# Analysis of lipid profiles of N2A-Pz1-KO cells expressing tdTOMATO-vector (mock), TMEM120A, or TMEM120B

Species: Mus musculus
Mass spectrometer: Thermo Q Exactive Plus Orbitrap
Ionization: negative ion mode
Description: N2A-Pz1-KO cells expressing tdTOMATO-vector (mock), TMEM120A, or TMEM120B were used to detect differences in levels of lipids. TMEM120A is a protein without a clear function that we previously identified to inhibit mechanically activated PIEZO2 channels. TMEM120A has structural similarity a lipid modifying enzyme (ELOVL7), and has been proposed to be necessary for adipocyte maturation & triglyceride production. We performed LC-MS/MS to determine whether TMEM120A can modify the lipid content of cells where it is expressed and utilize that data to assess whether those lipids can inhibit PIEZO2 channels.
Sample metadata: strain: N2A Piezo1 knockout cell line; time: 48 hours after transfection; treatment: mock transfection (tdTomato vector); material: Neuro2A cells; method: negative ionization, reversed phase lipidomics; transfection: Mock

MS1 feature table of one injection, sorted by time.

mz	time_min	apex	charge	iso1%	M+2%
575.258	11.25	4.4e4	1	48	-
412.255	11.26	1.0e5	-	-	-
493.255	11.26	1.0e5	1	36	-
455.013	11.26	6.1e4	-	-	-
718.429	11.26	5.3e4	-	-	-
375.312	11.26	4.4e4	-	-	-
239.034	11.27	7.1e4	-	-	-
636.425	11.28	3.0e5	-	-	-
434.277	11.28	2.0e5	1	24	-
320.997	11.28	5.6e4	-	-	-
367.039	11.29	1.4e5	-	-	-
265.048	11.29	5.6e4	-	-	-
227.054	11.30	3.5e5	-	-	-
285.036	11.30	1.8e5	-	-	-
551.032	11.30	6.2e4	-	-	-
388.029	11.30	4.4e4	-	-	-
637.428	11.30	1.3e5	1	24	-
387.273	11.31	8.8e4	-	-	-
706.468	11.31	4.7e4	-	-	-
389.289	11.32	1.6e5	1	23	-
352.224	11.32	8.7e4	-	-	-
899.509	11.32	5.2e4	-	-	-
590.344	11.32	4.4e4	-	-	-
233.082	11.33	7.4e4	-	-	-
386.277	11.33	5.0e4	-	-	-
387.348	11.33	4.7e4	-	-	-
470.255	11.33	4.5e4	-	-	-
255.360	11.34	8.9e4	-	-	-
861.471	11.34	8.2e4	-	-	-
355.321	11.34	5.5e4	-	-	-
491.359	11.36	3.5e5	-	-	-
365.267	11.36	1.9e5	-	-	-
266.151	11.36	1.1e5	-	-	-
340.210	11.36	3.2e5	-	-	-
779.466	11.36	2.5e5	-	-	-
680.452	11.36	2.4e5	-	-	-
768.542	11.36	2.1e5	-	-	-
893.683	11.37	2.0e5	-	-	-
326.188	11.37	1.7e5	-	-	-
250.976	11.37	1.5e5	-	-	-
370.278	11.37	1.5e5	-	-	-
333.245	11.38	2.7e5	-	-	-
393.268	11.38	2.6e5	-	-	-
377.270	11.38	1.4e5	-	-	-
429.268	11.38	1.3e5	-	-	-
427.054	11.38	1.0e5	-	-	-
216.038	11.39	2.9e5	-	-	-
698.466	11.39	2.3e5	-	-	-
399.251	11.39	2.3e5	-	-	-
474.271	11.39	1.9e5	-	-	-
975.687	11.39	1.6e5	-	-	-
943.379	11.39	1.1e5	-	-	-
367.266	11.39	1.0e5	-	-	-
477.197	11.39	8.6e4	-	-	-
323.220	11.40	2.8e5	-	-	-
260.045	11.40	1.8e5	-	-	-
250.145	11.40	1.7e5	-	-	-
413.222	11.40	1.6e5	-	-	-
305.049	11.40	1.5e5	-	-	-
459.380	11.40	1.4e5	-	-	-
359.297	11.40	1.4e5	-	-	-
607.470	11.40	1.3e5	-	-	-
375.273	11.41	2.3e5	-	-	-
293.207	11.41	2.3e5	-	-	-
561.488	11.41	2.2e5	-	-	-
234.026	11.41	1.7e5	-	-	-
409.243	11.41	1.2e5	-	-	-
211.098	11.41	9.2e4	-	-	-
219.030	11.42	2.3e5	-	-	-
812.682	11.42	1.8e5	-	-	-
583.245	11.43	3.3e5	-	-	-
432.260	11.43	3.2e5	-	-	-
428.874	11.43	2.6e5	-	-	-
614.545	11.43	2.4e5	-	-	-
617.363	11.43	1.6e5	-	-	-
535.472	11.43	1.6e5	-	-	-
401.269	11.43	1.5e5	-	-	-
256.105	11.43	1.4e5	-	-	-
239.129	11.43	9.3e4	-	-	-
433.256	11.43	2.3e5	-	-	-
393.277	11.43	2.1e5	-	-	-
306.045	11.43	1.9e5	-	-	-
395.194	11.43	1.8e5	-	-	-
470.255	11.43	8.7e4	-	-	-
320.249	11.44	2.2e5	-	-	-
254.974	11.44	1.4e5	-	-	-
255.121	11.44	1.4e5	-	-	-
435.273	11.44	1.1e5	-	-	-
535.461	11.45	2.0e5	-	-	-
894.686	11.45	1.4e5	-	-	-
490.891	11.45	1.4e5	-	-	-
402.308	11.45	8.9e4	-	-	-
811.679	11.46	2.6e5	-	-	-
220.991	11.46	1.5e5	-	-	-
385.235	11.46	1.3e5	-	-	-
536.362	11.47	2.2e5	-	-	-
840.500	11.48	3.0e5	-	-	-
255.280	11.48	1.9e5	-	-	-
976.691	11.48	1.6e5	-	-	-
488.894	11.48	1.4e5	-	-	-
409.243	11.48	1.4e5	-	-	-
617.465	11.48	1.3e5	-	-	-
277.181	11.48	1.2e5	-	-	-
235.022	11.48	1.1e5	-	-	-
359.265	11.49	2.9e5	-	-	-
313.191	11.49	2.5e5	-	-	-
435.213	11.49	1.6e5	-	-	-
374.276	11.49	1.3e5	-	-	-
213.186	11.49	1.2e5	-	-	-
255.492	11.49	1.1e5	-	-	-
397.244	11.49	9.5e4	-	-	-
361.236	11.49	1.7e5	-	-	-
764.474	11.49	1.7e5	-	-	-
422.213	11.50	2.1e5	-	-	-
294.252	11.50	1.8e5	-	-	-
861.471	11.50	7.0e4	-	-	-
401.338	11.51	3.0e5	-	-	-
481.254	11.51	1.4e5	-	-	-
250.145	11.51	1.3e5	-	-	-
363.263	11.51	9.6e4	-	-	-
430.871	11.52	2.2e5	-	-	-
403.304	11.52	1.7e5	-	-	-
211.098	11.52	1.2e5	-	-	-
534.000	11.52	1.1e5	-	-	-
211.134	11.52	5.5e4	-	-	-
339.242	11.53	2.2e5	-	-	-
583.470	11.53	1.4e5	-	-	-
391.309	11.53	1.0e5	-	-	-
419.329	11.53	6.8e4	-	-	-
255.364	11.55	2.2e5	-	-	-
312.172	11.55	1.4e5	-	-	-
232.667	11.55	5.7e4	-	-	-
233.155	11.56	9.4e4	-	-	-
367.266	11.56	2.1e5	-	-	-
281.396	11.56	2.0e5	-	-	-
341.225	11.56	1.6e5	-	-	-
284.256	11.56	1.3e5	-	-	-
469.255	11.56	1.3e5	-	-	-
566.514	11.56	9.8e4	-	-	-
836.570	11.56	8.6e4	-	-	-
562.492	11.56	7.9e4	-	-	-
806.557	11.56	7.1e4	-	-	-
723.478	11.57	1.9e5	1	47	-
351.186	11.57	1.5e5	-	-	-
353.183	11.57	1.3e5	-	-	-
642.375	11.57	1.3e5	-	-	-
661.439	11.57	1.1e5	-	-	-
213.149	11.57	8.6e4	-	-	-
390.226	11.57	6.7e4	-	-	-
339.207	11.58	2.5e5	-	-	-
379.233	11.58	1.3e5	-	-	-
311.455	11.58	9.6e4	-	-	-
945.716	11.58	9.6e4	-	-	-
370.295	11.59	3.2e5	-	-	-
587.504	11.59	3.1e5	1	44	-
609.487	11.59	2.0e5	-	-	-
284.259	11.59	1.9e5	-	-	-
350.310	11.59	1.8e5	-	-	-
655.421	11.59	1.4e5	-	-	-
281.196	11.59	1.4e5	-	-	-
393.320	11.59	9.9e4	-	-	-
401.289	11.60	2.2e5	-	-	-
639.557	11.60	2.2e5	-	-	-
831.497	11.60	8.7e4	-	-	-
223.006	11.60	7.4e4	-	-	-
225.150	11.60	6.7e4	-	-	-
401.236	11.61	1.6e5	-	-	-
426.877	11.61	1.6e5	-	-	-
254.221	11.61	1.1e5	-	-	-
269.212	11.61	9.5e4	-	-	-
478.294	11.61	7.7e4	-	-	-
210.986	11.61	7.1e4	-	-	-
410.277	11.62	3.2e5	1	29	50
429.320	11.62	1.7e5	-	-	-
750.498	11.62	1.1e5	-	-	-
369.262	11.62	9.9e4	-	-	-
651.604	11.62	9.7e4	-	-	-
567.517	11.62	9.4e4	-	-	-
457.276	11.62	8.5e4	-	-	-
372.331	11.62	8.1e4	-	-	-
486.897	11.62	7.8e4	-	-	-
421.210	11.62	2.2e5	-	-	-
435.259	11.62	1.9e5	-	-	-
448.229	11.62	1.3e5	-	-	-
691.491	11.62	1.1e5	-	-	-
239.129	11.62	1.0e5	-	-	-
610.490	11.62	1.0e5	-	-	-
427.285	11.62	9.3e4	-	-	-
593.562	11.62	6.5e4	-	-	-
227.202	11.63	2.3e5	-	-	-
403.285	11.63	2.0e5	-	-	-
319.222	11.63	1.9e5	-	-	-
1056.539	11.63	1.7e5	1	55	-
431.239	11.63	1.2e5	-	-	-
345.281	11.63	1.2e5	-	-	-
492.346	11.63	1.1e5	-	-	-
235.022	11.63	9.6e4	-	-	-
384.280	11.63	9.0e4	-	-	-
428.324	11.63	8.2e4	-	-	-
443.338	11.64	3.4e5	1	44	-
327.254	11.64	2.8e5	1	29	-
349.236	11.64	2.7e5	-	-	-
356.267	11.64	1.3e5	-	-	-
769.545	11.64	9.6e4	-	-	-
467.244	11.64	8.2e4	-	-	-
971.731	11.64	6.9e4	-	-	-
749.495	11.65	2.8e5	-	-	-
570.548	11.65	1.8e5	-	-	-
596.429	11.65	1.3e5	-	-	-
400.292	11.65	1.1e5	-	-	-
403.304	11.65	7.9e4	-	-	-
402.292	11.65	5.4e4	-	-	-
421.243	11.66	2.6e5	1	32	-
371.328	11.66	2.4e5	-	-	-
419.283	11.66	2.0e5	-	-	-
359.261	11.66	1.8e5	-	-	-
281.299	11.66	1.4e5	-	-	-
394.317	11.66	1.4e5	-	-	-
426.271	11.66	1.3e5	-	-	-
327.290	11.66	1.2e5	-	-	-
341.204	11.66	1.1e5	-	-	-
461.228	11.66	9.1e4	-	-	-
717.472	11.66	8.7e4	-	-	-
271.256	11.66	7.5e4	-	-	-
454.320	11.66	7.3e4	-	-	-
229.969	11.66	5.8e4	-	-	-
429.051	11.67	3.4e5	-	-	-
379.225	11.67	1.8e5	-	-	-
346.265	11.67	1.7e5	-	-	-
281.302	11.67	1.2e5	-	-	-
282.403	11.67	8.1e4	-	-	-
367.229	11.67	7.7e4	-	-	-
610.265	11.67	6.7e4	-	-	-
439.237	11.67	6.4e4	-	-	-
281.119	11.67	5.4e4	-	-	-
429.370	11.68	3.4e5	1	33	-
453.335	11.68	2.1e5	1	33	-
281.198	11.68	1.3e5	-	-	-
345.272	11.68	1.1e5	-	-	-
414.270	11.68	1.0e5	-	-	-
539.395	11.68	1.0e5	-	-	-
426.289	11.68	6.3e4	-	-	-
409.257	11.68	5.5e4	-	-	-
835.308	11.68	1.7e5	-	-	-
344.265	11.68	1.6e5	-	-	-
389.279	11.68	1.5e5	-	-	-
587.493	11.68	1.3e5	-	-	-
673.600	11.68	9.5e4	-	-	-
239.060	11.68	6.6e4	-	-	-
405.325	11.68	6.5e4	-	-	-
411.251	11.68	6.3e4	-	-	-
252.002	11.68	5.5e4	-	-	-
233.045	11.68	4.3e4	-	-	-
699.615	11.69	3.1e5	1	61	-
427.054	11.69	2.2e5	-	-	-
551.504	11.69	1.0e5	-	-	-
635.502	11.69	8.1e4	-	-	-
463.290	11.69	7.8e4	-	-	-
653.572	11.69	6.8e4	-	-	-
457.370	11.69	6.0e4	-	-	-
232.085	11.69	5.9e4	-	-	-
480.354	11.69	5.8e4	-	-	-
457.276	11.69	5.7e4	-	-	-
496.437	11.69	5.2e4	-	-	-
425.267	11.70	3.2e5	-	-	-
413.267	11.70	3.2e5	-	-	-
431.048	11.70	1.8e5	-	-	-
630.375	11.70	1.8e5	1	41	-
403.264	11.70	1.2e5	1	39	-
613.520	11.70	1.2e5	-	-	-
610.399	11.70	8.3e4	-	-	-
427.252	11.70	6.9e4	-	-	-
485.402	11.70	5.0e4	-	-	-
345.273	11.70	4.5e4	-	-	-
474.362	11.71	1.7e5	-	-	-
436.292	11.71	1.4e5	1	30	53
495.270	11.71	8.2e4	-	-	-
513.242	11.71	7.9e4	-	-	-
417.359	11.71	5.9e4	-	-	-
391.309	11.71	5.3e4	-	-	-
264.160	11.71	4.9e4	-	-	-
724.481	11.71	4.9e4	-	-	-
384.261	11.71	4.4e4	-	-	-
494.361	11.71	4.4e4	-	-	-
437.289	11.72	2.5e5	1	29	-
837.281	11.72	1.0e5	-	-	-
373.275	11.72	9.4e4	-	-	-
463.364	11.72	8.1e4	-	-	-
367.241	11.72	6.8e4	-	-	-
347.151	11.72	5.8e4	-	-	-
533.455	11.72	5.1e4	-	-	-
481.246	11.72	4.8e4	-	-	-
502.245	11.72	4.8e4	-	-	-
674.604	11.72	4.7e4	-	-	-
293.179	11.72	4.5e4	-	-	-
215.092	11.72	4.3e4	-	-	-
465.009	11.73	2.4e5	-	-	-
810.552	11.73	2.1e5	-	-	-
507.270	11.73	1.6e5	-	-	-
399.252	11.73	7.5e4	-	-	-
609.261	11.74	1.4e5	-	-	-
393.282	11.74	7.8e4	-	-	-
353.306	11.75	8.9e4	-	-	-
810.260	11.75	8.0e4	-	-	-
589.273	11.75	7.7e4	-	-	-
892.556	11.75	5.2e4	-	-	-
201.113	11.75	5.1e4	-	-	-
217.003	11.75	3.3e5	-	-	-
486.897	11.75	6.1e4	-	-	-
385.343	11.75	5.7e4	-	-	-
487.411	11.75	5.6e4	-	-	-
288.995	11.75	4.8e4	-	-	-
209.004	11.75	4.6e4	-	-	-
443.247	11.77	1.2e5	-	-	-
666.471	11.77	6.4e4	-	-	-
877.529	11.78	1.1e5	-	-	-
355.285	11.78	8.0e4	-	-	-
281.400	11.79	7.7e4	-	-	-
712.379	11.79	6.5e4	-	-	-
595.398	11.79	6.4e4	-	-	-
481.255	11.79	5.2e4	-	-	-
252.998	11.80	5.1e4	-	-	-
465.431	11.81	6.9e4	1	36	-
958.529	11.81	5.9e4	-	-	-
856.538	11.81	4.8e4	-	-	-
319.264	11.81	2.9e5	1	32	-
352.255	11.81	1.1e5	-	-	-
515.258	11.81	6.5e4	-	-	-
780.505	11.81	4.7e4	-	-	-
791.489	11.82	8.7e4	-	-	-
477.359	11.82	5.9e4	-	-	-
770.477	11.82	5.1e4	-	-	-
330.270	11.83	6.7e4	-	-	-
876.525	11.84	2.3e5	-	-	-
433.255	11.84	1.3e5	1	22	-
238.037	11.84	6.0e4	-	-	-
280.979	11.84	5.4e4	-	-	-
469.353	11.84	5.2e4	-	-	-
233.030	11.84	5.0e4	-	-	-
375.273	11.85	2.2e5	1	22	-
583.245	11.85	9.7e4	-	-	-
313.191	11.85	4.6e4	-	-	-
927.539	11.85	4.5e4	1	64	-
320.997	11.85	4.4e4	-	-	-
292.025	11.86	4.6e4	-	-	-
374.277	11.87	1.2e5	-	-	-
205.087	11.87	4.4e4	-	-	-
714.898	11.88	5.0e4	-	-	-
388.029	11.88	5.0e4	-	-	-
463.012	11.89	3.1e5	-	-	-
693.473	11.90	5.1e4	-	-	-
217.003	11.91	3.0e5	1	10	-
299.006	11.91	7.5e4	-	-	-
291.007	11.92	1.2e5	-	-	-
805.489	11.92	7.7e4	-	-	-
370.285	11.92	7.2e4	-	-	-
239.034	11.92	5.2e4	-	-	-
365.223	11.92	4.5e4	-	-	-
591.403	11.93	1.1e5	-	-	-
392.242	11.93	6.3e4	-	-	-
715.400	11.93	4.4e4	-	-	-
471.270	11.94	1.6e5	-	-	-
402.991	11.94	5.1e4	-	-	-
638.440	11.94	2.2e5	1	37	-
497.400	11.94	5.3e4	-	-	-
412.292	11.95	2.8e5	1	22	-
368.285	11.95	7.7e4	-	-	-
553.273	11.95	6.5e4	1	31	-
343.241	11.95	6.0e4	1	28	-
369.282	11.96	2.7e5	-	-	-
902.541	11.96	9.9e4	1	63	20
371.277	11.96	7.9e4	-	-	-
261.024	11.96	5.9e4	-	-	-
592.406	11.96	4.3e4	-	-	-
403.252	11.97	1.8e5	1	21	-
369.301	11.97	9.0e4	-	-	-
414.292	11.98	1.3e5	-	-	-
451.283	11.98	6.5e4	-	-	-
708.483	11.99	1.5e5	1	43	-
717.472	12.00	6.2e4	-	-	-
472.274	12.00	4.7e4	-	-	-
664.456	12.00	3.6e5	1	36	10
377.267	12.00	1.5e5	-	-	-
865.506	12.00	1.1e5	1	58	-
265.048	12.00	8.9e4	-	-	-
746.460	12.00	6.9e4	1	43	-
850.585	12.00	4.4e4	-	-	-
475.364	12.01	1.7e5	1	34	-
401.289	12.01	9.7e4	1	26	-
232.975	12.01	8.5e4	-	-	-
455.014	12.01	4.7e4	-	-	-
411.296	12.01	4.6e4	-	-	-
357.280	12.02	2.3e5	-	-	-
817.505	12.02	6.9e4	-	-	-
536.372	12.03	1.3e5	1	35	-
403.343	12.04	1.5e5	1	34	-
835.264	12.05	1.4e5	-	-	-
358.283	12.05	7.3e4	-	-	-
450.324	12.05	7.3e4	-	-	-
478.318	12.05	5.4e4	-	-	-
